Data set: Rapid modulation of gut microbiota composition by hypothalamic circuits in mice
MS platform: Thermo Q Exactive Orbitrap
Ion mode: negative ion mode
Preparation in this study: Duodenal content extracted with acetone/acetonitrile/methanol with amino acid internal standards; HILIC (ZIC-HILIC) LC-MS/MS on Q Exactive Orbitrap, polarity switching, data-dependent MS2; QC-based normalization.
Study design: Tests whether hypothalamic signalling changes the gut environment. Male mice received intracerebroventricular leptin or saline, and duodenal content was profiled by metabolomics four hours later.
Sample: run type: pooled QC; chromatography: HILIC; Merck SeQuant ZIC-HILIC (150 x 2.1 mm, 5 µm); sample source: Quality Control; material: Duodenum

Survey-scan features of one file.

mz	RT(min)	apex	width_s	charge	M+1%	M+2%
139.0161	3.62	3.9e4	36	-	-	-
325.2389	3.62	2.7e4	27	-	-	-
671.4659	3.68	3.3e5	36	1	46	8
136.8644	3.68	3.0e5	59	-	-	-
296.0810	3.68	1.4e5	17	-	-	-
88.0411	3.68	1.3e5	10	-	-	-
155.8753	3.68	7.9e4	43	-	-	-
138.8614	3.68	6.4e4	30	-	-	-
365.1323	3.68	4.8e4	33	-	-	-
176.0033	3.68	4.8e4	20	-	-	-
187.0729	3.68	2.7e4	17	-	-	-
120.0215	3.68	2.1e4	30	-	-	-
183.0185	3.68	1.9e4	17	-	-	-
134.8664	3.73	6.2e5	33	-	-	-
131.0474	3.73	5.9e5	14	-	-	-
119.0362	3.73	4.0e5	17	-	-	-
148.0251	3.73	3.3e5	17	-	-	-
182.9980	3.73	3.0e5	53	-	-	-
330.0241	3.73	2.8e5	17	-	-	-
699.4991	3.73	2.6e5	46	1	53	13
378.1595	3.73	2.1e5	20	-	-	-
229.0061	3.73	2.0e5	59	-	-	-
192.0344	3.73	1.9e5	17	-	-	-
333.0287	3.73	1.5e5	14	-	-	-
217.0835	3.73	1.4e5	17	-	-	-
367.0930	3.73	8.9e4	17	-	-	-
334.0315	3.73	8.5e4	17	-	-	-
152.0321	3.73	6.9e4	17	-	-	-
112.9911	3.73	6.8e4	66	-	-	-
335.1352	3.73	6.3e4	27	-	-	-
485.1661	3.73	6.3e4	17	-	-	-
717.4732	3.73	4.7e4	33	-	-	-
229.0873	3.73	3.8e4	150	-	-	-
146.0372	3.73	3.5e4	98	-	-	-
115.0413	3.73	2.6e4	17	-	-	-
304.0973	3.79	2.5e5	17	-	-	-
187.0428	3.79	6.4e4	52	-	-	-
137.0368	3.79	6.4e4	46	-	-	-
803.3962	3.79	6.2e4	17	-	-	-
101.0254	3.79	5.1e4	39	-	-	-
162.0570	3.79	2.7e4	40	-	-	-
156.0676	3.79	2.4e4	30	-	-	-
139.9305	3.79	2.4e4	33	-	-	-
91.0013	3.85	6.3e5	40	-	-	-
142.0521	3.85	1.8e5	20	-	-	-
306.1016	3.85	9.0e4	23	-	-	-
403.1606	3.85	7.1e4	20	-	-	-
340.0743	3.85	6.8e4	17	-	-	-
194.1042	3.85	3.9e4	66	-	-	-
495.2619	3.85	3.1e4	17	-	-	-
258.9915	3.90	2.7e5	23	-	-	-
498.3388	3.90	1.5e5	30	-	-	-
397.0966	3.90	1.3e5	20	-	-	-
499.3309	3.90	9.4e4	30	-	-	-
498.3493	3.90	8.5e4	23	-	-	-
647.3442	3.90	6.7e4	43	-	-	-
182.9227	3.90	6.2e4	170	-	-	-
124.8264	3.90	5.2e4	30	-	-	-
498.5850	3.90	4.7e4	27	-	-	-
277.5073	3.90	4.3e4	30	-	-	-
497.9875	3.90	4.0e4	23	-	-	-
70.9484	3.90	3.0e4	33	-	-	-
127.0525	3.90	2.3e4	36	-	-	-
185.0574	3.90	2.2e4	30	-	-	-
498.2594	3.96	2.6e5	20	-	-	-
194.9976	3.96	1.7e5	17	-	-	-
201.0236	3.96	8.6e4	13	-	-	-
329.0306	4.01	1.0e5	16	-	-	-
349.1507	4.01	7.7e4	13	-	-	-
479.1492	4.01	6.2e4	20	-	-	-
79.9565	4.01	3.0e4	46	-	-	-
222.0272	4.01	2.8e4	36	-	-	-
484.2736	4.07	2.0e5	23	1	28	-
394.1544	4.07	1.2e5	16	-	-	-
507.2231	4.07	6.5e4	23	-	-	-
249.0554	4.07	4.3e4	13	-	-	-
178.0270	4.07	3.5e4	20	-	-	-
90.9815	4.12	1.5e5	72	-	-	-
226.0032	4.12	1.0e5	13	-	-	-
128.0705	4.12	9.6e4	16	-	-	-
145.9247	4.12	2.8e4	29	-	-	-
190.0548	4.12	2.0e4	30	-	-	-
770.5102	4.18	4.4e4	16	-	-	-
515.2676	4.23	7.3e5	19	1	25	-
176.0572	4.23	1.5e5	20	-	-	-
209.0673	4.23	1.1e5	26	-	-	-
122.0010	4.23	6.0e4	141	-	-	-
346.1621	4.23	5.5e4	19	-	-	-
112.9827	4.23	5.0e4	42	-	-	-
173.0576	4.29	2.1e5	16	-	-	-
373.1731	4.29	1.8e5	16	-	-	-
556.3318	4.29	1.7e5	19	1	30	-
160.0448	4.29	1.2e5	59	-	-	-
199.0384	4.29	9.7e4	19	-	-	-
436.1689	4.29	6.5e4	16	-	-	-
179.0360	4.29	5.7e4	26	-	-	-
229.0485	4.29	5.6e4	13	-	-	-
245.1144	4.29	5.3e4	16	-	-	-
716.3814	4.29	4.4e4	13	-	-	-
92.9755	4.29	4.3e4	111	-	-	-
236.0528	4.29	4.2e4	16	-	-	-
259.0933	4.34	5.9e5	16	1	13	-
494.2577	4.34	5.1e5	23	1	32	-
103.0047	4.34	4.7e5	19	-	-	-
280.0785	4.34	3.8e5	16	-	-	-
253.0599	4.34	3.0e5	16	-	-	-
208.0291	4.34	2.0e5	16	-	-	-
494.3120	4.34	1.5e5	19	1	27	-
191.0572	4.34	1.1e5	13	-	-	-
255.0570	4.34	1.0e5	13	-	-	-
186.0782	4.34	9.3e4	23	-	-	-
206.0465	4.34	8.6e4	13	-	-	-
769.5052	4.34	7.0e4	26	-	-	-
416.1929	4.34	5.1e4	23	-	-	-
310.1772	4.34	4.5e4	13	-	-	-
201.0353	4.34	3.5e4	16	-	-	-
297.0851	4.34	3.4e4	26	-	-	-
192.0677	4.34	3.2e4	58	-	-	-
119.0363	4.39	4.5e5	49	-	-	-
329.0854	4.39	4.2e5	13	-	-	-
133.0155	4.39	3.4e5	26	-	-	-
304.0632	4.39	3.4e5	13	-	-	-
773.5366	4.39	3.2e5	23	1	47	-
329.1029	4.39	2.8e5	16	1	23	-
228.9851	4.39	2.1e5	68	-	-	-
130.9312	4.39	1.4e5	68	-	-	-
528.2626	4.39	1.3e5	29	1	32	-
266.0891	4.39	1.1e5	13	-	-	-
511.2547	4.39	1.1e5	23	-	-	-
261.1090	4.39	1.1e5	16	-	-	-
167.0360	4.39	1.1e5	13	-	-	-
439.1614	4.39	9.2e4	26	-	-	-
771.5211	4.39	7.6e4	19	-	-	-
521.2382	4.39	7.0e4	19	-	-	-
115.0162	4.39	5.4e4	23	-	-	-
318.1461	4.39	4.7e4	13	-	-	-
141.0319	4.39	3.8e4	39	-	-	-
91.0172	4.39	3.7e4	33	-	-	-
166.0519	4.39	3.6e4	42	-	-	-
90.9858	4.39	3.2e4	29	-	-	-
128.9609	4.39	3.0e4	16	-	-	-
376.1439	4.39	2.9e4	42	-	-	-
554.3165	4.45	6.4e5	19	1	36	-
218.0675	4.45	4.9e5	13	-	-	-
745.5035	4.45	4.8e5	23	1	47	-
182.9970	4.45	3.0e5	68	-	-	-
775.5508	4.45	1.9e5	23	1	40	-
251.0597	4.45	1.5e5	16	-	-	-
130.0523	4.45	1.4e5	49	-	-	-
422.1533	4.45	1.0e5	19	-	-	-
351.1160	4.45	8.6e4	23	-	-	-
371.1937	4.45	8.3e4	23	-	-	-
376.1186	4.45	7.0e4	13	-	-	-
158.0469	4.45	4.1e4	26	-	-	-
377.1461	4.45	4.1e4	26	-	-	-
150.0019	4.45	3.8e4	39	-	-	-
244.9855	4.45	3.8e4	105	-	-	-
403.1980	4.45	3.2e4	42	-	-	-
181.0188	4.45	2.9e4	45	-	-	-
128.9302	4.45	2.9e4	45	-	-	-
545.2782	4.45	2.4e4	29	-	-	-
229.0058	4.50	2.0e5	39	-	-	-
359.1575	4.50	1.1e5	19	-	-	-
324.0966	4.50	8.7e4	23	-	-	-
761.5372	4.50	5.3e4	16	-	-	-
161.0113	4.50	3.4e4	62	-	-	-
180.9822	4.55	6.1e5	19	-	-	-
182.9828	4.55	4.1e5	29	-	-	-
135.0380	4.55	4.1e5	16	-	-	-
198.0275	4.55	2.3e5	16	-	-	-
135.0742	4.55	1.3e5	13	-	-	-
270.1454	4.55	7.9e4	19	-	-	-
306.1224	4.55	4.2e4	13	-	-	-
129.9375	4.55	2.9e4	26	-	-	-
135.0271	4.61	5.8e5	16	-	-	-
273.0201	4.61	5.6e5	49	-	-	-
282.0665	4.61	3.0e5	16	-	-	-
135.0368	4.61	2.6e5	16	-	-	-
288.1199	4.61	2.4e5	19	-	-	-
228.9827	4.61	2.1e5	245	-	-	-
135.0396	4.61	1.8e5	16	-	-	-
156.0313	4.61	1.7e5	16	-	-	-
330.0241	4.61	1.7e5	36	-	-	-
337.0390	4.61	1.6e5	33	-	-	-
241.0470	4.61	1.1e5	16	-	-	-
203.0196	4.61	1.0e5	16	-	-	-
401.1462	4.61	9.7e4	16	-	-	-
226.0360	4.61	9.2e4	13	-	-	-
290.0815	4.61	8.9e4	16	-	-	-
395.1341	4.61	8.2e4	19	-	-	-
92.0259	4.61	7.9e4	13	-	-	-
96.9611	4.61	7.4e4	46	-	-	-
385.2094	4.61	6.5e4	16	-	-	-
527.2675	4.61	4.4e4	16	-	-	-
499.2728	4.61	3.8e4	29	-	-	-
334.0314	4.61	3.6e4	42	-	-	-
327.2332	4.61	3.4e4	88	-	-	-
120.0396	4.61	3.3e4	26	-	-	-
133.9965	4.61	3.1e4	79	-	-	-
338.0552	4.61	2.5e4	19	-	-	-
245.9842	4.66	4.4e5	49	-	-	-
239.0775	4.66	2.6e5	23	-	-	-
533.1655	4.66	2.5e5	19	1	21	-
113.0258	4.66	2.1e5	23	-	-	-
296.0810	4.66	1.6e5	16	-	-	-
276.9889	4.66	1.6e5	16	-	-	-
263.0383	4.66	1.4e5	16	-	-	-
350.1283	4.66	1.1e5	36	-	-	-
278.9858	4.66	9.0e4	16	-	-	-
186.0419	4.66	8.0e4	33	-	-	-
311.1686	4.66	7.6e4	65	-	-	-
308.0811	4.66	5.8e4	23	-	-	-
139.0160	4.66	4.6e4	46	-	-	-
267.0832	4.66	4.2e4	13	-	-	-
335.1351	4.66	4.0e4	36	-	-	-
138.0572	4.66	3.6e4	23	-	-	-
127.0526	4.66	3.3e4	32	-	-	-
189.0245	4.66	3.0e4	13	-	-	-
154.0157	4.66	2.4e4	42	-	-	-
131.0362	4.72	5.1e5	26	-	-	-
71.0139	4.72	2.6e5	19	-	-	-
134.8960	4.72	1.7e5	23	-	-	-
113.0006	4.72	1.1e5	81	-	-	-
166.0156	4.72	1.1e5	29	-	-	-
255.0723	4.72	1.1e5	29	-	-	-
132.0316	4.72	8.2e4	26	-	-	-
240.0647	4.72	7.3e4	13	-	-	-
101.0255	4.72	7.1e4	29	-	-	-
69.0095	4.72	7.0e4	52	-	-	-
112.9910	4.72	6.3e4	59	-	-	-
162.8952	4.72	5.0e4	62	-	-	-
204.0886	4.72	4.9e4	16	-	-	-
195.0342	4.72	3.4e4	23	-	-	-
182.9819	4.77	4.2e5	46	-	-	-
347.1354	4.77	1.3e5	20	-	-	-
118.0061	4.77	1.1e5	163	-	-	-
243.9925	4.77	7.4e4	23	-	-	-
156.0063	4.77	7.2e4	52	-	-	-
265.1476	4.77	5.8e4	52	-	-	-
109.0420	4.77	5.5e4	209	-	-	-
136.8929	4.77	4.7e4	23	-	-	-
229.0130	4.77	4.4e4	26	-	-	-
89.0222	4.77	4.2e4	65	-	-	-
210.0415	4.77	3.9e4	13	-	-	-
91.0191	4.77	3.7e4	104	-	-	-
156.0676	4.77	3.2e4	62	-	-	-
666.1639	4.77	2.9e4	55	-	-	-
250.0682	4.83	5.6e5	16	-	-	-
281.0545	4.83	4.6e5	13	-	-	-
291.0834	4.83	3.3e5	16	1	18	-
570.3113	4.83	3.2e5	29	1	30	-
223.0500	4.83	3.2e5	13	-	-	-
83.0255	4.83	3.1e5	55	-	-	-
136.8644	4.83	3.1e5	26	-	-	-
308.0734	4.83	1.7e5	13	-	-	-
163.0623	4.83	1.4e5	23	-	-	-
245.0780	4.83	1.4e5	16	-	-	-
236.0603	4.83	1.1e5	20	-	-	-
283.0516	4.83	1.1e5	13	-	-	-
208.9864	4.83	1.1e5	33	-	-	-
100.0049	4.83	1.0e5	52	-	-	-
225.0466	4.83	9.9e4	13	-	-	-
738.5095	4.83	9.1e4	26	-	-	-
507.2232	4.83	7.5e4	13	-	-	-
145.0632	4.83	7.1e4	26	-	-	-
702.3663	4.83	6.5e4	13	-	-	-
205.0722	4.83	5.8e4	23	-	-	-
339.2002	4.83	5.0e4	39	-	-	-
453.1749	4.83	5.0e4	13	-	-	-
177.0418	4.83	4.2e4	23	-	-	-
525.2700	4.83	4.2e4	20	-	-	-
91.0146	4.83	3.9e4	29	-	-	-
162.0320	4.83	3.7e4	65	-	-	-
126.9304	4.83	3.4e4	140	-	-	-
158.0581	4.83	2.8e4	82	-	-	-
221.0307	4.83	2.4e4	16	-	-	-
134.8662	4.88	6.2e5	26	-	-	-
259.0224	4.88	3.4e5	20	-	-	-
99.0097	4.88	2.9e5	46	-	-	-
175.0258	4.88	2.8e5	46	-	-	-
71.0139	4.88	2.4e5	16	-	-	-
154.9998	4.88	2.3e5	55	-	-	-
241.0125	4.88	1.9e5	49	-	-	-
286.0414	4.88	1.7e5	23	-	-	-
191.0204	4.88	1.4e5	23	-	-	-
236.0053	4.88	1.3e5	29	-	-	-
161.0466	4.88	1.3e5	52	-	-	-
332.1467	4.88	1.3e5	13	-	-	-
261.0193	4.88	1.1e5	26	-	-	-
84.0096	4.88	1.0e5	62	-	-	-
189.0415	4.88	1.0e5	20	-	-	-
268.0306	4.88	9.8e4	52	-	-	-
126.0209	4.88	9.8e4	62	-	-	-
188.0233	4.88	9.4e4	29	-	-	-
122.9772	4.88	7.9e4	49	-	-	-
80.9656	4.88	6.9e4	20	-	-	-
63.9925	4.88	6.6e4	29	-	-	-
185.0143	4.88	6.6e4	20	-	-	-
110.9771	4.88	6.5e4	46	-	-	-
182.9232	4.88	6.1e4	127	-	-	-
577.1599	4.88	6.1e4	16	-	-	-
224.0569	4.88	6.1e4	20	-	-	-
138.9720	4.88	5.7e4	65	-	-	-
106.0058	4.88	5.5e4	170	-	-	-
417.1991	4.88	5.3e4	20	-	-	-
256.0595	4.88	5.2e4	13	-	-	-
126.9063	4.88	5.0e4	26	-	-	-
218.0133	4.88	4.8e4	16	-	-	-
363.1304	4.88	4.8e4	26	-	-	-
187.8616	4.88	4.5e4	13	-	-	-
164.0478	4.88	4.4e4	62	-	-	-
190.0728	4.88	4.3e4	33	-	-	-
239.0596	4.88	4.3e4	20	-	-	-
238.0206	4.88	4.0e4	20	-	-	-
116.9299	4.88	3.8e4	42	-	-	-
196.9766	4.88	3.7e4	20	-	-	-
248.9222	4.88	3.7e4	13	-	-	-
312.9291	4.88	3.4e4	46	-	-	-
120.0216	4.88	3.1e4	46	-	-	-
127.0050	4.88	2.8e4	36	-	-	-
169.0517	4.93	4.8e5	55	1	10	-
231.9320	4.93	3.4e5	33	-	-	-
207.0517	4.93	2.9e5	20	-	-	-
245.1143	4.93	2.9e5	16	-	-	-
160.8431	4.93	2.7e5	16	-	-	-
411.1081	4.93	2.5e5	13	-	-	-
440.1697	4.93	2.5e5	16	-	-	-
142.9998	4.93	2.4e5	29	-	-	-
162.8403	4.93	1.9e5	20	-	-	-
225.0079	4.93	1.6e5	20	-	-	-
296.9816	4.93	1.5e5	72	-	-	-
467.1890	4.93	1.3e5	16	-	-	-
124.0165	4.93	1.3e5	121	-	-	-
201.0542	4.93	1.2e5	16	-	-	-
168.0160	4.93	1.1e5	23	-	-	-
530.2789	4.93	1.1e5	23	1	47	-
211.0022	4.93	1.1e5	23	-	-	-
211.0291	4.93	1.1e5	42	-	-	-
204.0705	4.93	1.0e5	20	-	-	-
72.9933	4.93	9.8e4	29	-	-	-
289.0152	4.93	8.6e4	46	-	-	-
392.1749	4.93	7.5e4	13	-	-	-
114.0209	4.93	7.5e4	36	-	-	-
392.1388	4.93	6.7e4	26	-	-	-
438.1269	4.93	6.7e4	13	-	-	-
442.1661	4.93	6.6e4	13	-	-	-
164.8373	4.93	6.5e4	20	-	-	-
305.0126	4.93	6.2e4	62	-	-	-
153.0239	4.93	6.1e4	16	-	-	-
88.9886	4.93	5.4e4	42	-	-	-
187.9424	4.93	4.9e4	58	-	-	-
84.9436	4.93	4.8e4	55	-	-	-
212.9998	4.93	4.3e4	62	-	-	-
228.9014	4.93	4.0e4	98	-	-	-
160.0626	4.93	3.9e4	59	-	-	-
557.3363	4.93	3.8e4	16	-	-	-
164.9952	4.93	3.5e4	16	-	-	-
134.0189	4.93	2.8e4	20	-	-	-
421.1366	4.99	7.2e5	16	1	17	-
291.0986	4.99	6.7e5	16	1	15	-
182.9980	4.99	3.1e5	68	-	-	-
111.0101	4.99	2.3e5	36	-	-	-
375.1317	4.99	2.0e5	16	-	-	-
237.0256	4.99	1.9e5	59	-	-	-
255.0885	4.99	1.5e5	16	-	-	-
539.1808	4.99	1.3e5	23	-	-	-
183.0053	4.99	1.3e5	55	-	-	-
61.9864	4.99	1.0e5	23	-	-	-
255.0098	4.99	9.8e4	49	-	-	-
159.0312	4.99	8.6e4	16	-	-	-
228.0517	4.99	6.9e4	26	-	-	-
310.9320	4.99	6.7e4	55	-	-	-
297.0464	4.99	6.5e4	30	-	-	-
330.1308	4.99	5.8e4	33	-	-	-
318.9631	4.99	5.4e4	52	-	-	-
175.0143	4.99	5.1e4	29	-	-	-
158.0106	4.99	5.0e4	75	-	-	-
128.0116	4.99	3.2e4	23	-	-	-
194.9896	4.99	3.0e4	42	-	-	-
391.1548	4.99	2.8e4	13	-	-	-
226.0578	4.99	2.7e4	20	-	-	-
767.5449	4.99	2.5e4	29	-	-	-
208.0776	4.99	2.5e4	16	-	-	-
62.9853	4.99	2.5e4	39	-	-	-
349.0891	5.04	4.4e5	16	-	-	-
756.3422	5.04	2.5e5	16	1	44	-
333.0941	5.04	2.4e5	16	-	-	-
85.0300	5.04	1.6e5	39	-	-	-
390.0979	5.04	1.5e5	13	-	-	-
92.0107	5.04	4.9e4	42	-	-	-
140.9874	5.04	4.8e4	65	-	-	-
475.0666	5.04	4.5e4	16	-	-	-
202.0726	5.04	3.9e4	13	-	-	-
90.9876	5.04	2.6e4	36	-	-	-
357.0554	5.10	2.4e5	16	-	-	-
371.0057	5.10	1.5e5	13	-	-	-
200.0570	5.10	1.2e5	20	-	-	-
110.0261	5.10	9.3e4	23	-	-	-
140.0366	5.10	6.7e4	52	-	-	-
115.0413	5.10	3.3e4	55	-	-	-
